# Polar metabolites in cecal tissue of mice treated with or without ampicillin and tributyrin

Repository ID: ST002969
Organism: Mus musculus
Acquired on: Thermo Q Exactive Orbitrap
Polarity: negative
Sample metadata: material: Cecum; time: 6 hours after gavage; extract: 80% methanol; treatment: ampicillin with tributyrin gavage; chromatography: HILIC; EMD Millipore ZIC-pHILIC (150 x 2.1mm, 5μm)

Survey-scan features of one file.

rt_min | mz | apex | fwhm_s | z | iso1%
7.30 | 61.008 | 1.4e5 | 11 | - | -
7.30 | 202.051 | 1.3e5 | 19 | - | -
7.30 | 192.034 | 1.2e5 | 21 | - | -
7.30 | 231.135 | 3.6e4 | 9 | - | -
7.31 | 458.263 | 2.0e5 | 17 | 1 | 23
7.31 | 615.199 | 4.3e4 | 13 | 1 | 32
7.33 | 72.995 | 9.7e4 | 6 | - | -
7.34 | 487.198 | 2.7e5 | 17 | 1 | 23
7.34 | 467.167 | 4.8e4 | 17 | 1 | 22
7.34 | 494.201 | 3.9e4 | 15 | 1 | 28
7.36 | 66.010 | 1.4e5 | 9 | - | -
7.36 | 93.010 | 7.4e4 | 13 | - | -
7.36 | 253.051 | 5.9e4 | 21 | - | -
7.36 | 230.997 | 4.8e4 | 41 | - | -
7.39 | 194.049 | 7.5e4 | 19 | - | -
7.39 | 348.102 | 4.4e4 | 17 | - | -
7.39 | 227.997 | 4.2e4 | 19 | - | -
7.40 | 525.271 | 1.0e5 | 15 | 1 | 28
7.42 | 91.030 | 1.7e5 | 13 | - | -
7.42 | 227.104 | 1.6e5 | 19 | - | -
7.42 | 61.008 | 1.5e5 | 11 | - | -
7.42 | 121.030 | 1.4e5 | 30 | - | -
7.42 | 93.046 | 1.1e5 | 19 | - | -
7.42 | 94.005 | 4.6e4 | 9 | - | -
7.42 | 245.093 | 4.3e4 | 15 | - | -
7.42 | 163.007 | 4.0e4 | 15 | - | -
7.42 | 150.031 | 3.8e4 | 28 | - | -
7.43 | 505.099 | 1.8e5 | 17 | 1 | 25
7.43 | 578.247 | 1.6e5 | 17 | 1 | 30
7.43 | 784.197 | 3.8e4 | 13 | 1 | 39
7.46 | 288.619 | 1.6e5 | 15 | 2 | 32
7.46 | 131.037 | 1.0e5 | 19 | - | -
7.46 | 202.072 | 5.3e4 | 21 | - | -
7.46 | 61.054 | 3.7e4 | 43 | - | -
7.49 | 111.009 | 1.9e5 | 13 | - | -
7.49 | 482.757 | 5.1e4 | 39 | - | -
7.52 | 238.075 | 1.1e5 | 30 | 1 | 16
7.52 | 72.995 | 9.4e4 | 7 | - | -
7.52 | 337.114 | 3.9e4 | 20 | - | -
7.52 | 141.019 | 3.8e4 | 24 | - | -
